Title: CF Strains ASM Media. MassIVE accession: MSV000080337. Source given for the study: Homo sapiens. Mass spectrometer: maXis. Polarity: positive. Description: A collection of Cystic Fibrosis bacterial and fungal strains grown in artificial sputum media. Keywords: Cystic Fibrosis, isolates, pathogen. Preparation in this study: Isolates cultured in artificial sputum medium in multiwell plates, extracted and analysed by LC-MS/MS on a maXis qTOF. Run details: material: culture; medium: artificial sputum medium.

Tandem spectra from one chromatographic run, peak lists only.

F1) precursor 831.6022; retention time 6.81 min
Mz=115.038 rel_int=12
Mz=118.096 rel_int=15
Mz=164.014 rel_int=12
Mz=184.073 rel_int=100
Mz=204.119 rel_int=12
Mz=206.055 rel_int=14
Mz=233.175 rel_int=14
Mz=291.221 rel_int=15
Mz=308.293 rel_int=12
Mz=406.831 rel_int=13
Mz=476.995 rel_int=14
Mz=598.051 rel_int=13
Mz=602.795 rel_int=14
Mz=700.131 rel_int=14

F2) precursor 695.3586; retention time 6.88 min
Mz=100.020 rel_int=14
Mz=120.092 rel_int=16
Mz=221.133 rel_int=14
Mz=251.058 rel_int=14
Mz=307.114 rel_int=18
Mz=381.164 rel_int=16
Mz=383.725 rel_int=14
Mz=420.887 rel_int=14
Mz=503.301 rel_int=19
Mz=525.235 rel_int=100
Mz=526.233 rel_int=38
Mz=527.233 rel_int=18
Mz=583.282 rel_int=14
Mz=695.351 rel_int=23

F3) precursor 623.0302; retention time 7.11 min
Mz=253.257 rel_int=34
Mz=266.990 rel_int=34
Mz=269.938 rel_int=41
Mz=283.042 rel_int=35
Mz=288.189 rel_int=39
Mz=299.883 rel_int=35
Mz=309.952 rel_int=56
Mz=333.953 rel_int=58
Mz=371.178 rel_int=36
Mz=415.976 rel_int=45
Mz=475.993 rel_int=66
Mz=478.003 rel_int=89
Mz=540.008 rel_int=100
Mz=623.030 rel_int=65

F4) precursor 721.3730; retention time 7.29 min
Mz=133.084 rel_int=23
Mz=177.111 rel_int=17
Mz=184.070 rel_int=44
Mz=192.189 rel_int=19
Mz=201.021 rel_int=16
Mz=245.186 rel_int=17
Mz=265.249 rel_int=23
Mz=478.481 rel_int=18
Mz=525.227 rel_int=100
Mz=526.231 rel_int=26
Mz=577.515 rel_int=25
Mz=578.517 rel_int=40
Mz=719.484 rel_int=31
Mz=721.370 rel_int=25

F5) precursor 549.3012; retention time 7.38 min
Mz=111.044 rel_int=10
Mz=149.028 rel_int=18
Mz=157.093 rel_int=10
Mz=211.131 rel_int=10
Mz=221.121 rel_int=12
Mz=233.109 rel_int=32
Mz=271.793 rel_int=12
Mz=346.899 rel_int=9
Mz=373.219 rel_int=13
Mz=379.169 rel_int=100
Mz=380.174 rel_int=28
Mz=393.223 rel_int=11
Mz=533.348 rel_int=11
Mz=549.305 rel_int=34

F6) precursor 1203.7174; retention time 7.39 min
Mz=153.133 rel_int=11
Mz=179.139 rel_int=18
Mz=293.123 rel_int=10
Mz=359.273 rel_int=9
Mz=385.297 rel_int=18
Mz=527.324 rel_int=29
Mz=528.322 rel_int=13
Mz=563.511 rel_int=9
Mz=565.272 rel_int=9
Mz=649.438 rel_int=9
Mz=699.391 rel_int=100
Mz=699.466 rel_int=22
Mz=700.395 rel_int=53
Mz=701.393 rel_int=16

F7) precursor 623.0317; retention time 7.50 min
Mz=263.155 rel_int=27
Mz=264.262 rel_int=31
Mz=269.944 rel_int=25
Mz=287.953 rel_int=28
Mz=313.163 rel_int=24
Mz=319.224 rel_int=35
Mz=393.969 rel_int=30
Mz=415.976 rel_int=26
Mz=477.327 rel_int=24
Mz=477.984 rel_int=38
Mz=531.087 rel_int=27
Mz=540.004 rel_int=100
Mz=558.011 rel_int=40
Mz=623.034 rel_int=82

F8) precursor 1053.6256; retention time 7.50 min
Mz=140.064 rel_int=11
Mz=232.833 rel_int=10
Mz=272.235 rel_int=11
Mz=354.294 rel_int=13
Mz=379.166 rel_int=13
Mz=549.300 rel_int=100
Mz=549.382 rel_int=11
Mz=550.294 rel_int=37
Mz=550.372 rel_int=10
Mz=551.304 rel_int=16
Mz=656.025 rel_int=10
Mz=782.584 rel_int=12
Mz=794.339 rel_int=11
Mz=1048.509 rel_int=10

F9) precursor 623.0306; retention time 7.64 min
Mz=86.062 rel_int=28
Mz=319.229 rel_int=26
Mz=351.968 rel_int=35
Mz=353.943 rel_int=29
Mz=356.949 rel_int=29
Mz=411.980 rel_int=30
Mz=475.995 rel_int=38
Mz=477.987 rel_int=65
Mz=540.009 rel_int=74
Mz=540.076 rel_int=25
Mz=558.013 rel_int=36
Mz=602.031 rel_int=27
Mz=620.427 rel_int=37
Mz=623.027 rel_int=100

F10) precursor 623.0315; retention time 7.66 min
Mz=98.857 rel_int=27
Mz=118.085 rel_int=29
Mz=261.127 rel_int=31
Mz=331.957 rel_int=35
Mz=351.959 rel_int=28
Mz=393.975 rel_int=32
Mz=413.979 rel_int=27
Mz=477.989 rel_int=37
Mz=540.013 rel_int=79
Mz=540.998 rel_int=40
Mz=558.021 rel_int=34
Mz=620.436 rel_int=34
Mz=621.433 rel_int=28
Mz=623.030 rel_int=100

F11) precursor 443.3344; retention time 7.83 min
Mz=162.136 rel_int=10
Mz=186.079 rel_int=8
Mz=189.090 rel_int=8
Mz=231.089 rel_int=9
Mz=283.269 rel_int=23
Mz=312.784 rel_int=7
Mz=323.094 rel_int=9
Mz=340.313 rel_int=9
Mz=341.192 rel_int=8
Mz=341.327 rel_int=8
Mz=353.110 rel_int=7
Mz=396.327 rel_int=9
Mz=426.325 rel_int=7
Mz=443.333 rel_int=100

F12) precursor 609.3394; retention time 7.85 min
Mz=86.097 rel_int=10
Mz=115.076 rel_int=14
Mz=131.119 rel_int=10
Mz=159.035 rel_int=10
Mz=193.055 rel_int=10
Mz=199.129 rel_int=9
Mz=226.037 rel_int=11
Mz=291.238 rel_int=10
Mz=321.242 rel_int=8
Mz=331.133 rel_int=10
Mz=379.165 rel_int=19
Mz=412.367 rel_int=10
Mz=606.466 rel_int=8
Mz=609.340 rel_int=100

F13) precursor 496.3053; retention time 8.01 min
Mz=87.048 rel_int=13
Mz=94.982 rel_int=11
Mz=135.003 rel_int=13
Mz=151.149 rel_int=14
Mz=162.057 rel_int=17
Mz=209.068 rel_int=12
Mz=227.065 rel_int=12
Mz=228.116 rel_int=13
Mz=260.165 rel_int=100
Mz=261.167 rel_int=31
Mz=262.168 rel_int=14
Mz=329.190 rel_int=11
Mz=419.262 rel_int=12
Mz=448.292 rel_int=12

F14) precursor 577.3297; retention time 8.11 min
Mz=90.074 rel_int=8
Mz=104.992 rel_int=12
Mz=162.047 rel_int=9
Mz=179.189 rel_int=8
Mz=184.069 rel_int=7
Mz=233.109 rel_int=9
Mz=262.176 rel_int=7
Mz=281.266 rel_int=7
Mz=379.171 rel_int=100
Mz=380.178 rel_int=30
Mz=407.200 rel_int=28
Mz=408.207 rel_int=12
Mz=534.322 rel_int=7
Mz=577.336 rel_int=12

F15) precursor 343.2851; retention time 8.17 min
Mz=95.085 rel_int=89
Mz=137.104 rel_int=79
Mz=147.114 rel_int=68
Mz=163.150 rel_int=76
Mz=183.087 rel_int=83
Mz=184.075 rel_int=95
Mz=233.237 rel_int=90
Mz=264.270 rel_int=87
Mz=266.270 rel_int=79
Mz=281.010 rel_int=73
Mz=303.017 rel_int=100
Mz=325.270 rel_int=97
Mz=340.237 rel_int=87
Mz=341.263 rel_int=79

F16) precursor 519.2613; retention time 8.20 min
Mz=108.048 rel_int=12
Mz=110.059 rel_int=12
Mz=128.970 rel_int=12
Mz=136.061 rel_int=12
Mz=236.958 rel_int=13
Mz=257.032 rel_int=13
Mz=269.044 rel_int=13
Mz=297.204 rel_int=16
Mz=307.103 rel_int=12
Mz=321.973 rel_int=11
Mz=343.243 rel_int=11
Mz=363.173 rel_int=15
Mz=364.171 rel_int=12
Mz=519.262 rel_int=100

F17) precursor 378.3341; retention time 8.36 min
Mz=98.009 rel_int=29
Mz=123.077 rel_int=20
Mz=159.070 rel_int=51
Mz=160.074 rel_int=22
Mz=160.097 rel_int=21
Mz=172.078 rel_int=100
Mz=173.087 rel_int=22
Mz=182.085 rel_int=21
Mz=186.084 rel_int=21
Mz=282.190 rel_int=22
Mz=346.748 rel_int=23
Mz=355.242 rel_int=24
Mz=367.371 rel_int=22
Mz=368.202 rel_int=20

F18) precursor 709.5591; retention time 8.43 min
Mz=50.063 rel_int=8
Mz=140.969 rel_int=7
Mz=157.926 rel_int=7
Mz=181.159 rel_int=9
Mz=186.077 rel_int=9
Mz=331.097 rel_int=7
Mz=353.267 rel_int=87
Mz=354.268 rel_int=17
Mz=355.267 rel_int=10
Mz=377.293 rel_int=7
Mz=378.338 rel_int=12
Mz=379.280 rel_int=100
Mz=380.289 rel_int=25
Mz=381.294 rel_int=9

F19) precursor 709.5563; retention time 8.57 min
Mz=148.950 rel_int=5
Mz=166.088 rel_int=5
Mz=184.074 rel_int=7
Mz=185.074 rel_int=5
Mz=339.292 rel_int=5
Mz=341.302 rel_int=5
Mz=351.256 rel_int=5
Mz=353.266 rel_int=37
Mz=354.269 rel_int=10
Mz=379.281 rel_int=100
Mz=380.286 rel_int=23
Mz=381.289 rel_int=10
Mz=437.234 rel_int=5
Mz=571.471 rel_int=8

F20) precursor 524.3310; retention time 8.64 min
Mz=111.048 rel_int=12
Mz=115.074 rel_int=11
Mz=117.094 rel_int=10
Mz=197.059 rel_int=11
Mz=211.134 rel_int=10
Mz=216.844 rel_int=15
Mz=244.057 rel_int=13
Mz=271.213 rel_int=10
Mz=288.196 rel_int=100
Mz=310.208 rel_int=10
Mz=442.365 rel_int=10
Mz=461.302 rel_int=11
Mz=485.236 rel_int=11
Mz=517.261 rel_int=11

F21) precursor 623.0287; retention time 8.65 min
Mz=98.103 rel_int=30
Mz=128.060 rel_int=39
Mz=172.051 rel_int=32
Mz=244.275 rel_int=29
Mz=264.267 rel_int=36
Mz=265.280 rel_int=43
Mz=414.958 rel_int=29
Mz=455.971 rel_int=48
Mz=475.995 rel_int=32
Mz=477.989 rel_int=37
Mz=540.002 rel_int=100
Mz=568.557 rel_int=35
Mz=621.416 rel_int=36
Mz=623.031 rel_int=62

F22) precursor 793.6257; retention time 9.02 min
Mz=169.158 rel_int=9
Mz=181.948 rel_int=10
Mz=184.075 rel_int=100
Mz=185.079 rel_int=24
Mz=186.080 rel_int=9
Mz=206.058 rel_int=9
Mz=237.160 rel_int=9
Mz=250.180 rel_int=19
Mz=270.310 rel_int=9
Mz=297.870 rel_int=9
Mz=439.064 rel_int=11
Mz=605.549 rel_int=24
Mz=651.529 rel_int=10
Mz=734.479 rel_int=11

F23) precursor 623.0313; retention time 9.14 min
Mz=184.075 rel_int=74
Mz=264.269 rel_int=100
Mz=278.221 rel_int=25
Mz=331.962 rel_int=45
Mz=346.296 rel_int=27
Mz=380.276 rel_int=28
Mz=393.974 rel_int=45
Mz=475.468 rel_int=31
Mz=477.991 rel_int=41
Mz=481.390 rel_int=26
Mz=540.012 rel_int=70
Mz=558.009 rel_int=62
Mz=584.810 rel_int=26
Mz=623.032 rel_int=98

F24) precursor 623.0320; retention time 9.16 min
Mz=229.927 rel_int=29
Mz=234.176 rel_int=31
Mz=264.124 rel_int=29
Mz=264.271 rel_int=31
Mz=265.275 rel_int=33
Mz=282.296 rel_int=59
Mz=292.931 rel_int=30
Mz=373.958 rel_int=30
Mz=381.295 rel_int=36
Mz=452.223 rel_int=31
Mz=477.999 rel_int=45
Mz=540.002 rel_int=100
Mz=558.012 rel_int=41
Mz=623.033 rel_int=62

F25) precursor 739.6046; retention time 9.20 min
Mz=120.968 rel_int=9
Mz=164.010 rel_int=15
Mz=184.074 rel_int=15
Mz=381.297 rel_int=100
Mz=382.300 rel_int=18
Mz=383.307 rel_int=13
Mz=558.480 rel_int=5
Mz=575.497 rel_int=5
Mz=577.519 rel_int=11
Mz=599.494 rel_int=12
Mz=601.520 rel_int=5
Mz=603.526 rel_int=6
Mz=682.474 rel_int=7
Mz=736.529 rel_int=5

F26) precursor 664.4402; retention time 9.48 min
Mz=133.093 rel_int=32
Mz=144.076 rel_int=35
Mz=163.109 rel_int=33
Mz=200.115 rel_int=29
Mz=264.267 rel_int=58
Mz=358.276 rel_int=32
Mz=523.485 rel_int=31
Mz=607.388 rel_int=37
Mz=608.397 rel_int=37
Mz=630.613 rel_int=36
Mz=649.621 rel_int=31
Mz=661.462 rel_int=34
Mz=662.500 rel_int=46
Mz=664.444 rel_int=100

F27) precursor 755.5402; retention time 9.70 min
Mz=117.091 rel_int=30
Mz=175.131 rel_int=17
Mz=184.074 rel_int=100
Mz=186.121 rel_int=32
Mz=215.144 rel_int=26
Mz=233.174 rel_int=18
Mz=291.214 rel_int=15
Mz=360.257 rel_int=13
Mz=496.027 rel_int=13
Mz=576.582 rel_int=14
Mz=661.602 rel_int=16
Mz=712.005 rel_int=14
Mz=753.581 rel_int=14
Mz=755.551 rel_int=22

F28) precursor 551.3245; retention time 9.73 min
Mz=119.064 rel_int=14
Mz=137.129 rel_int=18
Mz=156.103 rel_int=14
Mz=160.127 rel_int=18
Mz=173.022 rel_int=16
Mz=264.270 rel_int=46
Mz=264.854 rel_int=13
Mz=265.320 rel_int=15
Mz=381.253 rel_int=14
Mz=485.319 rel_int=15
Mz=495.257 rel_int=13
Mz=525.882 rel_int=13
Mz=549.439 rel_int=13
Mz=551.322 rel_int=100

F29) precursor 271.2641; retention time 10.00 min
Mz=118.061 rel_int=10
Mz=129.060 rel_int=10
Mz=132.084 rel_int=11
Mz=133.057 rel_int=10
Mz=146.061 rel_int=26
Mz=147.066 rel_int=31
Mz=159.070 rel_int=41
Mz=175.063 rel_int=100
Mz=176.075 rel_int=10
Mz=184.075 rel_int=44
Mz=186.057 rel_int=26
Mz=188.070 rel_int=37
Mz=189.075 rel_int=17
Mz=234.230 rel_int=11

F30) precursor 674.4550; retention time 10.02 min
Mz=101.079 rel_int=19
Mz=125.099 rel_int=20
Mz=142.125 rel_int=47
Mz=156.140 rel_int=100
Mz=157.140 rel_int=34
Mz=177.112 rel_int=20
Mz=200.162 rel_int=69
Mz=232.175 rel_int=18
Mz=264.269 rel_int=27
Mz=321.310 rel_int=26
Mz=338.341 rel_int=74
Mz=338.377 rel_int=20
Mz=339.395 rel_int=19
Mz=509.250 rel_int=19

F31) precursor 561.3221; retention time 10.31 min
Mz=215.031 rel_int=10
Mz=281.292 rel_int=22
Mz=282.279 rel_int=83
Mz=299.308 rel_int=22
Mz=307.104 rel_int=11
Mz=309.323 rel_int=19
Mz=310.313 rel_int=100
Mz=327.339 rel_int=16
Mz=458.336 rel_int=14
Mz=515.325 rel_int=12
Mz=558.436 rel_int=10
Mz=559.388 rel_int=20
Mz=559.522 rel_int=12
Mz=561.326 rel_int=26

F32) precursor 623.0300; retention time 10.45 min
Mz=185.952 rel_int=24
Mz=264.267 rel_int=100
Mz=268.296 rel_int=33
Mz=287.987 rel_int=25
Mz=353.961 rel_int=30
Mz=455.987 rel_int=25
Mz=476.003 rel_int=26
Mz=477.993 rel_int=43
Mz=540.004 rel_int=27
Mz=619.372 rel_int=49
Mz=620.370 rel_int=57
Mz=620.421 rel_int=28
Mz=621.516 rel_int=25
Mz=623.039 rel_int=35

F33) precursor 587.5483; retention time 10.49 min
Mz=87.046 rel_int=6
Mz=89.058 rel_int=5
Mz=95.087 rel_int=5
Mz=260.165 rel_int=4
Mz=269.240 rel_int=5
Mz=284.811 rel_int=5
Mz=306.822 rel_int=6
Mz=367.290 rel_int=5
Mz=392.155 rel_int=4
Mz=460.363 rel_int=6
Mz=536.359 rel_int=5
Mz=585.392 rel_int=5
Mz=585.480 rel_int=5
Mz=587.549 rel_int=100

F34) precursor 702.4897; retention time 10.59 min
Mz=87.044 rel_int=10
Mz=183.978 rel_int=9
Mz=184.074 rel_int=100
Mz=187.136 rel_int=10
Mz=206.138 rel_int=10
Mz=260.166 rel_int=15
Mz=273.204 rel_int=14
Mz=563.505 rel_int=25
Mz=564.511 rel_int=19
Mz=565.499 rel_int=13
Mz=602.581 rel_int=10
Mz=605.550 rel_int=21
Mz=619.404 rel_int=11
Mz=643.521 rel_int=17

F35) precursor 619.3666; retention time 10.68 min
Mz=210.115 rel_int=23
Mz=217.125 rel_int=16
Mz=264.269 rel_int=34
Mz=282.279 rel_int=15
Mz=298.120 rel_int=15
Mz=310.885 rel_int=19
Mz=339.305 rel_int=15
Mz=477.342 rel_int=15
Mz=559.521 rel_int=32
Mz=615.493 rel_int=15
Mz=616.584 rel_int=20
Mz=617.447 rel_int=18
Mz=617.511 rel_int=60
Mz=619.371 rel_int=100

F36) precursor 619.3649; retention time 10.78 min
Mz=125.987 rel_int=35
Mz=264.270 rel_int=48
Mz=362.317 rel_int=30
Mz=363.157 rel_int=32
Mz=365.977 rel_int=30
Mz=455.990 rel_int=29
Mz=478.988 rel_int=32
Mz=531.477 rel_int=29
Mz=540.011 rel_int=32
Mz=559.513 rel_int=32
Mz=574.363 rel_int=29
Mz=616.563 rel_int=36
Mz=616.602 rel_int=32
Mz=619.365 rel_int=100

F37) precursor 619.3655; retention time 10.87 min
Mz=161.132 rel_int=30
Mz=174.077 rel_int=30
Mz=228.976 rel_int=40
Mz=264.270 rel_int=52
Mz=265.271 rel_int=33
Mz=366.202 rel_int=38
Mz=375.369 rel_int=34
Mz=540.014 rel_int=83
Mz=558.032 rel_int=33
Mz=561.375 rel_int=35
Mz=573.354 rel_int=45
Mz=601.454 rel_int=32
Mz=617.507 rel_int=44
Mz=619.364 rel_int=100

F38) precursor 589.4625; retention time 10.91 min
Mz=95.885 rel_int=16
Mz=120.967 rel_int=16
Mz=264.269 rel_int=15
Mz=284.687 rel_int=16
Mz=309.319 rel_int=18
Mz=354.362 rel_int=16
Mz=425.414 rel_int=14
Mz=480.344 rel_int=14
Mz=483.691 rel_int=16
Mz=567.354 rel_int=20
Mz=585.988 rel_int=14
Mz=586.509 rel_int=14
Mz=587.549 rel_int=100
Mz=587.693 rel_int=20

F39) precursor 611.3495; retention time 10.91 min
Mz=203.126 rel_int=16
Mz=282.281 rel_int=16
Mz=311.270 rel_int=13
Mz=313.179 rel_int=100
Mz=314.184 rel_int=16
Mz=326.289 rel_int=15
Mz=553.385 rel_int=44
Mz=554.391 rel_int=43
Mz=555.392 rel_int=22
Mz=559.361 rel_int=14
Mz=591.598 rel_int=14
Mz=609.342 rel_int=32
Mz=609.530 rel_int=17
Mz=611.357 rel_int=14

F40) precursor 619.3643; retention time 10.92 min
Mz=117.958 rel_int=15
Mz=176.990 rel_int=16
Mz=264.266 rel_int=30
Mz=313.182 rel_int=60
Mz=393.223 rel_int=15
Mz=475.993 rel_int=18
Mz=533.174 rel_int=16
Mz=540.001 rel_int=21
Mz=553.385 rel_int=52
Mz=559.516 rel_int=16
Mz=573.360 rel_int=14
Mz=616.489 rel_int=20
Mz=617.581 rel_int=16
Mz=619.364 rel_int=100

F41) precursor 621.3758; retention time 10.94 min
Mz=139.111 rel_int=18
Mz=141.089 rel_int=17
Mz=149.100 rel_int=16
Mz=227.202 rel_int=18
Mz=264.269 rel_int=36
Mz=265.277 rel_int=37
Mz=313.177 rel_int=45
Mz=495.974 rel_int=17
Mz=553.384 rel_int=41
Mz=554.393 rel_int=21
Mz=558.023 rel_int=18
Mz=618.590 rel_int=18
Mz=619.368 rel_int=100
Mz=621.376 rel_int=22

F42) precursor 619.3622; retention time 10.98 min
Mz=264.269 rel_int=48
Mz=282.272 rel_int=20
Mz=305.166 rel_int=21
Mz=313.180 rel_int=27
Mz=467.238 rel_int=25
Mz=553.191 rel_int=30
Mz=553.385 rel_int=24
Mz=558.506 rel_int=21
Mz=559.403 rel_int=19
Mz=604.607 rel_int=22
Mz=616.562 rel_int=35
Mz=617.413 rel_int=29
Mz=617.562 rel_int=46
Mz=619.368 rel_int=100

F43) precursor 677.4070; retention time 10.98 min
Mz=135.123 rel_int=12
Mz=164.096 rel_int=13
Mz=221.186 rel_int=12
Mz=264.262 rel_int=21
Mz=282.274 rel_int=12
Mz=292.309 rel_int=20
Mz=310.324 rel_int=12
Mz=372.298 rel_int=12
Mz=523.464 rel_int=12
Mz=551.323 rel_int=14
Mz=563.468 rel_int=13
Mz=675.466 rel_int=12
Mz=675.505 rel_int=14
Mz=677.402 rel_int=100

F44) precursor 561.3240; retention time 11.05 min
Mz=222.086 rel_int=17
Mz=264.275 rel_int=24
Mz=282.278 rel_int=39
Mz=309.327 rel_int=13
Mz=310.310 rel_int=26
Mz=327.341 rel_int=18
Mz=361.311 rel_int=18
Mz=457.286 rel_int=13
Mz=515.313 rel_int=40
Mz=515.414 rel_int=15
Mz=558.498 rel_int=13
Mz=559.378 rel_int=49
Mz=559.516 rel_int=62
Mz=561.321 rel_int=100

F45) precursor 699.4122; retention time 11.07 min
Mz=86.110 rel_int=5
Mz=184.073 rel_int=10
Mz=185.077 rel_int=5
Mz=203.123 rel_int=5
Mz=282.281 rel_int=5
Mz=311.297 rel_int=6
Mz=447.297 rel_int=6
Mz=605.564 rel_int=6
Mz=672.450 rel_int=5
Mz=679.437 rel_int=6
Mz=691.516 rel_int=5
Mz=696.617 rel_int=6
Mz=696.624 rel_int=8
Mz=699.413 rel_int=100

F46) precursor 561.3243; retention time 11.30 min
Mz=217.070 rel_int=14
Mz=282.276 rel_int=46
Mz=299.309 rel_int=16
Mz=304.254 rel_int=17
Mz=310.310 rel_int=41
Mz=445.237 rel_int=15
Mz=493.538 rel_int=15
Mz=515.325 rel_int=20
Mz=520.172 rel_int=14
Mz=523.978 rel_int=15
Mz=559.381 rel_int=53
Mz=559.516 rel_int=97
Mz=559.596 rel_int=15
Mz=561.323 rel_int=100

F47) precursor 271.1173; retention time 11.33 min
Mz=112.857 rel_int=20
Mz=119.070 rel_int=18
Mz=130.069 rel_int=18
Mz=147.070 rel_int=16
Mz=159.071 rel_int=58
Mz=160.069 rel_int=27
Mz=162.050 rel_int=19
Mz=172.077 rel_int=33
Mz=175.064 rel_int=100
Mz=183.098 rel_int=16
Mz=184.077 rel_int=48
Mz=188.072 rel_int=22
Mz=200.108 rel_int=19
Mz=230.137 rel_int=16

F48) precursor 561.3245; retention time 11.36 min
Mz=229.123 rel_int=12
Mz=252.262 rel_int=12
Mz=282.282 rel_int=11
Mz=310.315 rel_int=19
Mz=381.250 rel_int=12
Mz=442.332 rel_int=12
Mz=448.953 rel_int=12
Mz=500.376 rel_int=12
Mz=515.317 rel_int=13
Mz=559.258 rel_int=14
Mz=559.381 rel_int=37
Mz=559.450 rel_int=14
Mz=559.517 rel_int=45
Mz=561.326 rel_int=100

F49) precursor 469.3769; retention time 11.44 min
Mz=117.958 rel_int=90
Mz=133.084 rel_int=71
Mz=227.133 rel_int=58
Mz=256.278 rel_int=65
Mz=279.164 rel_int=73
Mz=287.178 rel_int=100
Mz=327.098 rel_int=68
Mz=341.827 rel_int=59
Mz=421.312 rel_int=63
Mz=425.283 rel_int=68
Mz=427.977 rel_int=65
Mz=466.539 rel_int=84
Mz=467.256 rel_int=71
Mz=467.406 rel_int=81

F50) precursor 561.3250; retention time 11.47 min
Mz=158.967 rel_int=16
Mz=163.076 rel_int=15
Mz=264.275 rel_int=16
Mz=265.272 rel_int=12
Mz=310.308 rel_int=33
Mz=323.108 rel_int=17
Mz=355.148 rel_int=13
Mz=358.268 rel_int=14
Mz=371.344 rel_int=14
Mz=514.760 rel_int=12
Mz=558.479 rel_int=17
Mz=559.379 rel_int=92
Mz=559.516 rel_int=41
Mz=561.322 rel_int=100

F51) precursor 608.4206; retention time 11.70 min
Mz=90.974 rel_int=5
Mz=132.107 rel_int=5
Mz=280.257 rel_int=4
Mz=282.278 rel_int=8
Mz=310.310 rel_int=4
Mz=314.192 rel_int=5
Mz=408.979 rel_int=4
Mz=457.332 rel_int=5
Mz=483.539 rel_int=6
Mz=520.985 rel_int=6
Mz=563.552 rel_int=5
Mz=590.576 rel_int=5
Mz=605.337 rel_int=5
Mz=608.420 rel_int=100

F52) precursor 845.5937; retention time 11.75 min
Mz=88.050 rel_int=14
Mz=200.070 rel_int=12
Mz=258.147 rel_int=9
Mz=259.143 rel_int=11
Mz=259.166 rel_int=12
Mz=260.166 rel_int=100
Mz=261.172 rel_int=16
Mz=345.246 rel_int=12
Mz=350.894 rel_int=9
Mz=609.422 rel_int=11
Mz=723.476 rel_int=9
Mz=727.610 rel_int=9
Mz=807.999 rel_int=12
Mz=844.037 rel_int=9

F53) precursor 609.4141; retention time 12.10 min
Mz=124.087 rel_int=13
Mz=164.088 rel_int=13
Mz=203.135 rel_int=15
Mz=261.166 rel_int=23
Mz=282.281 rel_int=13
Mz=295.214 rel_int=13
Mz=346.840 rel_int=15
Mz=368.346 rel_int=13
Mz=380.993 rel_int=14
Mz=539.813 rel_int=13
Mz=565.556 rel_int=16
Mz=606.550 rel_int=12
Mz=607.323 rel_int=13
Mz=609.413 rel_int=100

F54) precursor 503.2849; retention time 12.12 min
Mz=90.974 rel_int=17
Mz=105.034 rel_int=15
Mz=172.808 rel_int=15
Mz=226.965 rel_int=16
Mz=399.233 rel_int=22
Mz=411.266 rel_int=12
Mz=413.118 rel_int=14
Mz=445.234 rel_int=13
Mz=457.278 rel_int=21
Mz=457.319 rel_int=16
Mz=472.258 rel_int=16
Mz=487.959 rel_int=14
Mz=501.338 rel_int=13
Mz=503.282 rel_int=100

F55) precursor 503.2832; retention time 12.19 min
Mz=162.993 rel_int=11
Mz=184.885 rel_int=10
Mz=200.061 rel_int=13
Mz=301.759 rel_int=12
Mz=313.202 rel_int=10
Mz=324.324 rel_int=20
Mz=331.151 rel_int=9
Mz=399.233 rel_int=9
Mz=400.247 rel_int=12
Mz=443.130 rel_int=11
Mz=457.285 rel_int=25
Mz=459.285 rel_int=12
Mz=501.430 rel_int=16
Mz=503.281 rel_int=100

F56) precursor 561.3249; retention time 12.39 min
Mz=158.957 rel_int=13
Mz=232.009 rel_int=14
Mz=259.931 rel_int=13
Mz=282.283 rel_int=13
Mz=321.139 rel_int=11
Mz=343.229 rel_int=12
Mz=420.068 rel_int=12
Mz=457.276 rel_int=14
Mz=515.316 rel_int=21
Mz=523.333 rel_int=13
Mz=559.378 rel_int=100
Mz=559.434 rel_int=19
Mz=559.518 rel_int=39
Mz=561.329 rel_int=82

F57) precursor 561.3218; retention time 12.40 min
Mz=107.969 rel_int=10
Mz=115.971 rel_int=11
Mz=183.870 rel_int=12
Mz=276.152 rel_int=9
Mz=299.312 rel_int=10
Mz=304.975 rel_int=10
Mz=310.313 rel_int=12
Mz=414.120 rel_int=10
Mz=513.349 rel_int=14
Mz=515.324 rel_int=29
Mz=558.465 rel_int=10
Mz=559.377 rel_int=51
Mz=559.512 rel_int=33
Mz=561.329 rel_int=100

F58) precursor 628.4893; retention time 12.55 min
Mz=198.863 rel_int=14
Mz=264.260 rel_int=11
Mz=280.268 rel_int=14
Mz=356.063 rel_int=12
Mz=451.012 rel_int=10
Mz=480.467 rel_int=10
Mz=486.976 rel_int=11
Mz=517.470 rel_int=10
Mz=559.386 rel_int=10
Mz=560.502 rel_int=100
Mz=561.505 rel_int=34
Mz=562.513 rel_int=12
Mz=625.038 rel_int=13
Mz=626.685 rel_int=11

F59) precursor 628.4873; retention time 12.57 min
Mz=47.994 rel_int=14
Mz=123.081 rel_int=13
Mz=223.062 rel_int=10
Mz=255.232 rel_int=14
Mz=337.103 rel_int=10
Mz=359.191 rel_int=12
Mz=372.091 rel_int=11
Mz=389.931 rel_int=12
Mz=434.979 rel_int=12
Mz=560.500 rel_int=100
Mz=561.503 rel_int=39
Mz=562.503 rel_int=32
Mz=611.220 rel_int=10
Mz=626.664 rel_int=17

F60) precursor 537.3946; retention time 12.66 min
Mz=252.269 rel_int=9
Mz=256.261 rel_int=6
Mz=264.269 rel_int=100
Mz=265.272 rel_int=14
Mz=282.278 rel_int=24
Mz=537.393 rel_int=11
